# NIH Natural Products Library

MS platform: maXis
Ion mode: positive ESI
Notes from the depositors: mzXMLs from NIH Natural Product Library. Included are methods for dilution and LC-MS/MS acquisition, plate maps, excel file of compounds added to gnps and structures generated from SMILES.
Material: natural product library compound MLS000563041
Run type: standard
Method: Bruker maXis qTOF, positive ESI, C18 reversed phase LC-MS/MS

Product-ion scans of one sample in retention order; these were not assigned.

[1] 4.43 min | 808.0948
126.089 156
129.102 166
155.057 132
212.120 108
243.061 119
243.946 102
324.137 193
326.924 129
339.105 98
473.793 125
474.101 139
485.768 105
492.998 122
503.067 105
503.741 132
515.856 108
537.390 122
542.820 163
544.853 159
582.239 146
604.227 999
605.241 325
605.303 112
606.258 112
642.817 112
696.661 149
732.264 135
740.777 112

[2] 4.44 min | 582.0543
109.046 229
130.065 133
146.024 334
184.064 135
201.031 185
203.081 718
204.082 200
236.086 968
237.093 999
238.100 255
248.087 455
249.090 156
254.061 774
255.064 196
258.086 640
259.086 205
276.081 410
277.086 109
291.092 180
328.093 100
367.121 126
395.119 708
396.120 189
410.129 151
438.123 821
439.126 205
495.180 829
496.184 235

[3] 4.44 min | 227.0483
120.949 243
156.978 459
176.917 324
179.063 999
179.993 279
180.049 261
207.060 360

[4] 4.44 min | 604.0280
126.090 709
176.930 757
198.062 516
221.868 548
225.054 516
227.077 483
241.141 612
242.049 725
255.116 483
277.850 644
284.901 467
320.136 693
346.975 661
367.142 999
367.188 789
368.130 596
393.212 516
424.906 467
434.946 451
435.515 419
449.738 709
461.010 532
480.183 693
496.828 548
562.319 580
564.762 564
581.597 435
602.335 516

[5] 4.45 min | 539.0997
132.961 96
158.050 71
163.122 81
177.105 102
188.885 117
203.077 75
247.932 69
274.163 65
281.939 69
289.024 102
339.156 81
342.161 77
351.053 77
370.191 79
371.163 179
378.102 71
406.344 92
411.955 75
422.214 71
428.857 63
434.946 83
438.894 60
439.230 999
440.232 313
441.243 75
446.847 81
481.169 90
536.315 83

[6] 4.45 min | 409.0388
103.051 319
130.933 141
133.106 245
134.116 159
146.020 264
147.027 208
160.988 159
163.050 208
170.928 215
185.113 282
194.954 257
222.090 227
241.089 165
247.074 227
249.954 306
257.027 392
259.028 178
265.093 999
266.096 502
271.147 190
274.101 276
283.100 294
293.082 202
295.092 270
318.902 190
328.870 264
341.226 147
362.860 159

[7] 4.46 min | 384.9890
121.104 419
127.084 999
135.046 483
139.147 376
141.104 376
142.105 526
143.039 419
143.086 408
161.064 376
175.113 440
188.125 365
189.057 505
190.055 451
201.083 881
203.101 387
216.068 398
219.101 354
231.106 408
268.961 451
272.124 387
278.036 376
300.115 365
301.129 591
318.880 462
330.152 473
342.172 451
352.150 430
381.197 440

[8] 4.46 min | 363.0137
144.040 48
148.036 75
149.051 60
162.057 56
163.063 43
164.067 41
172.077 57
174.054 74
177.037 73
192.065 512
193.067 71
194.075 47
206.078 70
232.091 66
234.053 66
235.064 73
246.112 141
250.088 63
278.085 999
279.089 103
280.081 46

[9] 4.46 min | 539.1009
190.016 70
193.896 51
227.905 57
232.140 63
234.127 61
242.918 71
264.826 65
266.100 50
271.110 62
274.160 65
292.125 53
307.354 67
314.697 83
342.179 118
343.181 57
352.147 65
359.207 50
370.176 47
385.110 58
386.104 51
419.213 50
421.211 49
430.924 76
435.414 66
439.229 999
439.295 65
440.229 288
441.225 47

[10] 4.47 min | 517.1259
112.078 646
121.063 395
138.089 596
155.119 999
158.866 353
181.803 361
183.110 663
184.115 336
190.129 311
196.117 395
209.130 991
212.128 311
220.004 386
231.047 428
259.025 361
277.880 311
296.331 596
320.193 688
321.203 420
321.894 386
321.987 336
322.215 353
348.188 319
385.115 554
387.138 403
417.247 621
418.243 579
514.378 487

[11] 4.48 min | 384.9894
111.015 294
128.064 364
132.828 411
163.051 302
188.047 341
188.077 333
192.069 294
198.020 356
199.997 310
201.091 287
203.102 325
213.069 395
219.081 310
220.054 395
227.257 349
230.996 302
231.099 999
234.119 457
240.024 318
241.058 318
243.139 318
254.021 418
280.041 364
286.045 418
289.126 333
314.179 318
337.217 341
342.165 635

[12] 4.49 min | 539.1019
95.010 66
133.046 62
167.050 57
198.020 61
256.138 62
261.952 48
293.110 78
305.053 56
311.121 55
327.144 52
328.152 51
332.936 66
334.867 55
357.211 53
357.426 62
370.179 86
384.972 55
385.093 48
386.203 51
393.189 65
415.896 52
421.214 51
424.295 73
428.413 68
439.231 999
440.239 434
441.238 165
454.547 59

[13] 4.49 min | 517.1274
112.017 155
112.077 416
113.081 152
121.066 509
138.091 310
152.053 143
155.116 152
156.949 124
159.148 118
182.093 121
183.104 183
184.102 127
209.130 648
210.130 124
241.766 186
252.180 136
280.159 136
281.161 158
320.198 999
321.198 310
323.307 149
327.219 127
385.117 254
386.117 115
389.244 118
417.253 484
418.239 310
439.103 127

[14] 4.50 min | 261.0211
100.000 500
102.975 589
104.050 525
109.919 538
124.013 538
130.079 577
133.015 781
135.044 563
145.021 628
149.032 999
157.061 525
162.041 819
172.043 525
185.986 577
188.074 717
192.133 615
193.003 512
193.072 589
207.041 589
213.986 577
221.053 538
229.000 909
232.068 589
232.098 640
244.031 692
247.010 960
248.018 628
253.992 525

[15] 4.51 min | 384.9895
116.889 725
128.070 709
136.050 596
142.084 935
149.032 774
151.146 596
162.092 677
172.145 758
184.995 677
187.071 677
199.063 758
202.076 645
209.082 580
213.049 854
215.070 645
217.087 758
228.062 838
229.028 790
230.993 999
246.034 693
249.006 661
250.087 693
256.020 645
291.881 645
295.250 790
296.075 854
301.141 677
328.066 645

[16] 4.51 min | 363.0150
148.040 41
149.048 44
163.062 40
174.056 69
177.043 65
192.066 713
193.069 76
220.041 45
220.096 48
232.097 65
234.058 52
235.066 83
246.113 114
250.089 81
278.085 999
279.089 121
280.086 51

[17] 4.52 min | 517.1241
98.106 409
112.073 643
113.077 250
121.062 757
126.094 250
138.094 424
185.076 310
209.133 333
211.139 280
235.944 303
266.104 235
281.162 227
293.096 257
305.067 227
320.087 310
320.166 477
320.195 999
320.223 280
343.138 250
366.072 325
385.111 220
386.130 469
399.060 401
417.252 560
418.265 424
423.116 325
453.190 265
514.308 356

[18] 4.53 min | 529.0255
99.003 89
140.068 103
146.027 81
147.034 109
171.097 80
185.029 223
220.941 76
237.114 118
252.902 103
265.099 264
266.091 85
267.977 114
278.089 89
308.039 96
314.079 127
324.188 81
329.188 103
333.080 425
334.092 250
335.013 76
341.153 78
367.154 76
374.874 94
386.148 391
432.152 999
433.152 174
440.956 105
474.123 90

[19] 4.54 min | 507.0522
103.057 81
146.023 164
247.086 49
265.097 999
266.100 226
293.092 210
294.091 59
505.328 88

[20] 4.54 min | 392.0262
95.011 543
103.056 989
104.054 456
146.024 999
149.025 504
176.029 437
185.127 466
192.030 378
192.062 427
209.027 378
210.056 514
216.002 601
242.038 417
248.058 398
248.086 378
251.016 427
261.057 504
262.042 378
265.093 999
266.092 640
278.093 417
282.043 562
299.084 466
311.138 427
325.091 398
327.086 388
338.058 524
345.072 388

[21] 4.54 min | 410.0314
101.953 91
103.052 120
104.058 157
107.061 320
128.064 88
135.056 252
136.061 356
145.996 86
146.023 559
147.024 157
163.049 352
202.223 86
219.062 137
220.075 78
232.071 90
240.104 88
243.285 101
247.084 94
248.086 85
257.231 88
265.099 999
266.098 380
267.105 141
276.098 85
287.130 85
311.043 82
312.157 86
353.107 190

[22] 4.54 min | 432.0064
97.125 349
157.995 301
173.084 270
192.066 262
202.006 301
222.058 325
230.002 317
237.033 317
240.048 436
247.052 301
249.146 380
251.177 278
265.088 365
269.112 349
278.082 349
282.953 262
287.082 325
291.102 333
296.077 491
313.072 278
321.081 317
333.083 999
352.932 333
371.008 285
378.083 380
389.119 420
417.066 254
418.758 325

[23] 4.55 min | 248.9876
98.987 433
103.003 470
112.014 397
121.061 463
124.006 397
125.015 389
131.003 786
133.015 514
134.021 419
140.021 404
142.020 992
145.005 360
153.042 382
156.037 419
174.036 397
183.058 433
186.992 389
192.063 521
193.061 375
196.957 367
203.993 419
204.081 360
213.977 595
214.976 360
229.003 404
229.049 382
231.988 999
247.015 771

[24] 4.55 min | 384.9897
105.994 638
135.055 777
149.012 791
152.969 750
160.073 680
162.046 610
162.878 722
185.034 735
194.074 652
197.052 666
212.987 625
213.040 999
213.985 625
218.071 708
230.992 722
232.002 625
232.104 708
233.111 652
250.055 638
254.995 652
265.095 625
267.033 652
278.082 638
304.034 763
313.022 625
339.339 625
353.085 708
359.086 777

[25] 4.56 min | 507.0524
116.070 60
146.023 90
163.048 47
265.096 999
266.099 205
293.091 220
294.092 47
505.333 112

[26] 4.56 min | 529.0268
122.088 47
138.049 105
140.067 60
146.025 79
185.030 71
185.861 52
199.141 45
201.009 49
221.743 60
264.829 46
265.097 345
266.099 125
315.079 86
332.098 72
333.083 631
334.089 173
366.080 52
386.145 620
387.154 139
414.143 48
432.150 999
433.156 274
434.164 75
475.566 48
485.220 89
501.206 175
502.211 46
503.209 55

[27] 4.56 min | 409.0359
107.060 744
108.063 85
121.063 44
135.056 999
136.061 163
146.023 249
163.050 116
164.050 40
177.054 51
191.070 67
203.069 65
219.063 177
231.062 124
232.073 63
259.060 59
265.096 349
266.099 96
274.114 51
287.128 68
315.127 58
353.110 289
354.115 64

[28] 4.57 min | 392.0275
103.049 338
133.053 189
141.998 205
146.023 150
147.022 370
155.079 197
158.032 153
162.058 185
163.051 409
165.064 157
192.062 193
208.067 153
219.081 173
220.098 201
232.004 185
236.022 205
239.004 181
240.776 161
247.018 150
247.089 161
265.093 999
266.104 291
267.095 173
278.088 169
293.102 177
297.071 189
303.236 212
323.059 212

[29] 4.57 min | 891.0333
333.082 97
386.142 102
432.151 244
433.158 91
485.216 47
529.203 999
530.205 434
531.209 80

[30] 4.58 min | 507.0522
116.071 48
146.023 129
163.050 40
265.097 999
266.099 164
293.091 204
294.093 41
505.332 85

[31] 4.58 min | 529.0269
116.072 46
138.053 66
140.068 46
163.050 89
186.125 47
219.010 44
237.018 46
237.119 147
265.095 316
266.096 130
293.089 58
314.087 84
315.069 155
316.074 47
332.098 57
333.083 504
334.087 211
342.078 46
386.147 420
387.145 112
388.147 44
414.145 59
432.150 999
433.153 277
434.156 53
485.215 104
501.207 113
502.217 68

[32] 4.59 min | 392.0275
95.012 109
96.013 130
102.046 153
103.057 157
108.017 102
120.042 181
132.038 106
140.093 112
146.022 358
147.019 188
149.022 293
163.053 109
181.060 116
187.059 177
203.053 143
245.303 106
265.096 999
266.035 119
266.103 379
267.097 184
274.981 160
278.084 123
282.072 133
293.090 136
294.094 136
309.104 116
311.214 130
374.107 130

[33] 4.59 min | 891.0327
138.052 55
333.080 49
360.165 69
386.139 79
432.149 135
433.152 48
523.209 40
529.202 999
530.205 307
531.209 115

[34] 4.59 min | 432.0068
139.042 260
140.069 231
145.038 191
151.915 52
162.068 179
163.053 254
179.084 294
200.996 208
202.769 370
203.802 98
246.136 237
250.237 75
251.009 231
264.013 254
265.094 185
276.048 202
287.078 173
303.150 254
307.088 144
315.025 92
315.074 237
320.161 237
333.083 999
334.100 150
335.070 156
336.083 92
336.803 156
346.129 196

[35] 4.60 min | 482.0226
130.030 42
159.077 108
160.087 999
161.089 164
198.101 72
229.095 89
241.106 270
242.109 65
289.108 192
290.111 63

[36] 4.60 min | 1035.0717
386.145 68
432.151 134
433.156 74
529.204 999
530.206 355
531.210 63

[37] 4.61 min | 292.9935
103.053 417
115.946 232
130.060 246
131.046 265
134.049 241
142.126 275
146.024 999
147.032 237
148.074 232
161.026 308
162.045 270
163.050 919
169.002 260
172.025 322
175.013 246
180.100 284
186.013 232
188.027 241
193.052 251
200.993 426
216.016 237
219.006 379
219.051 260
219.083 265
237.010 251
247.092 241
255.020 488
281.157 251

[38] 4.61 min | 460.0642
120.923 56
160.935 67
163.012 97
166.019 56
171.115 91
211.084 140
231.101 65
240.110 82
241.094 63
248.010 84
258.040 97
260.099 82
265.091 82
266.123 97
268.704 93
269.115 194
308.835 76
310.071 112
326.869 89
331.158 58
353.021 93
360.109 95
360.165 999
361.166 308
362.193 76
386.151 73
395.013 65
434.472 88

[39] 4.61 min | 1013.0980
116.073 49
154.883 41
168.100 54
191.214 47
209.009 46
215.135 64
223.251 47
265.097 333
266.100 67
267.104 43
293.090 999
294.094 265
343.679 42
344.125 45
360.192 50
392.159 260
393.061 42
393.163 124
529.198 105
530.217 61
551.172 89
647.107 42

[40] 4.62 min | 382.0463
108.875 363
120.081 227
144.083 234
144.138 240
146.058 195
148.071 506
148.080 493
149.083 344
160.083 272
162.091 97
174.075 234
182.926 292
191.119 999
192.124 818
217.102 195
219.111 357
236.062 201
247.130 260
255.020 136
259.089 350
274.127 240
277.101 201
309.160 214
310.043 279
322.158 136
340.917 149

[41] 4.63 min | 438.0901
120.081 245
148.075 132
191.118 999
192.122 149
193.115 43
219.112 75
338.184 270
339.186 43

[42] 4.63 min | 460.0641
149.974 125
161.092 101
167.090 125
200.994 119
213.101 145
215.136 169
222.007 119
225.741 104
229.042 122
239.996 107
265.094 119
269.116 107
274.117 104
286.074 86
298.321 133
302.945 80
308.125 98
314.887 86
317.088 80
323.123 86
333.284 160
357.128 95
360.170 999
361.170 377
362.164 101
363.201 95
377.816 80
385.119 80

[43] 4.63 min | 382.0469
96.907 282
97.021 191
97.993 181
103.051 69
109.060 271
120.081 829
121.080 213
148.070 351
149.073 144
175.079 175
186.008 175
191.121 999
192.124 186
219.104 292
240.900 213
266.126 255
313.201 197
315.251 213
338.192 202

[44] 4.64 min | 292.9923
117.999 340
131.045 319
146.023 999
147.024 543
152.109 442
159.065 398
163.048 413
169.018 398
172.027 362
177.007 362
178.065 355
180.099 536
181.031 434
186.022 340
187.076 333
192.038 326
197.057 442
200.998 608
234.987 348
237.013 449
240.060 326
241.054 369
241.088 514
241.274 427
247.083 398
255.068 348
267.823 340
279.025 348

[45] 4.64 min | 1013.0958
116.072 310
123.933 301
135.000 417
215.133 844
265.100 378
266.090 437
278.075 340
293.088 999
294.091 281
350.896 407
383.239 369
392.145 427
474.395 388
529.201 446
548.174 310
567.140 369
573.149 349
585.147 427
600.070 378
642.165 281
653.096 378
670.575 320
696.135 398
714.870 281
730.552 349
753.965 417
757.094 310
845.032 330

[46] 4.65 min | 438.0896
103.062 78
120.081 637
122.114 70
124.071 61
131.082 57
136.075 74
148.078 120
149.071 59
161.135 87
163.071 72
176.862 61
191.117 999
192.125 166
193.118 61
219.107 81
248.908 57
257.196 76
261.031 91
304.118 68
321.165 78
324.076 59
337.970 83
338.187 196
339.184 85
343.901 68
349.847 76
368.883 68
436.167 72

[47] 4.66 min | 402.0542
106.928 344
144.014 455
163.908 444
172.132 422
176.086 500
180.111 488
183.171 433
189.092 999
190.088 533
197.972 500
204.082 888
205.090 733
215.043 377
215.876 377
217.090 833
230.056 466
242.079 389
245.061 422
245.082 588
246.080 588
262.106 355
264.117 488
274.111 377
303.088 355
313.200 500
319.062 644
356.172 366
356.204 400

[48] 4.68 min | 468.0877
205.024 95
207.889 258
207.996 110
214.915 200
221.107 237
223.008 263
226.900 242
241.049 200
241.080 189
274.771 152
290.719 263
300.889 200
309.036 216
317.206 216
345.946 137
348.159 147
354.130 258
364.752 174
367.281 84
367.940 174
368.192 999
369.094 84
369.194 379
370.123 53
373.401 126
385.152 147

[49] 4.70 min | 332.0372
147.049 209
147.910 274
149.057 158
151.190 102
162.069 209
163.079 209
190.088 223
191.066 395
202.119 121
209.811 153
219.064 999
220.068 283
230.987 186
237.095 246
247.058 330
249.898 177
259.057 414
260.828 158
264.085 181
276.089 455
277.088 121
289.885 116

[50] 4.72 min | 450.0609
107.050 44
119.063 72
119.083 41
124.060 46
129.107 48
132.044 72
135.043 56
160.087 999
161.090 154
190.044 45
215.096 40
228.149 50
229.145 63
245.128 66
250.175 48
271.156 329
272.159 91

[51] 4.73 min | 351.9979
103.058 543
104.935 445
105.071 423
109.971 337
112.921 478
120.051 337
131.050 673
136.036 358
136.075 369
140.034 369
147.046 271
147.080 500
148.051 956
149.022 467
149.078 358
159.041 434
161.001 391
161.055 402
161.100 597
176.039 999
177.076 402
187.049 478
189.054 858
217.050 630
222.939 423
273.018 358
275.087 402
281.178 380
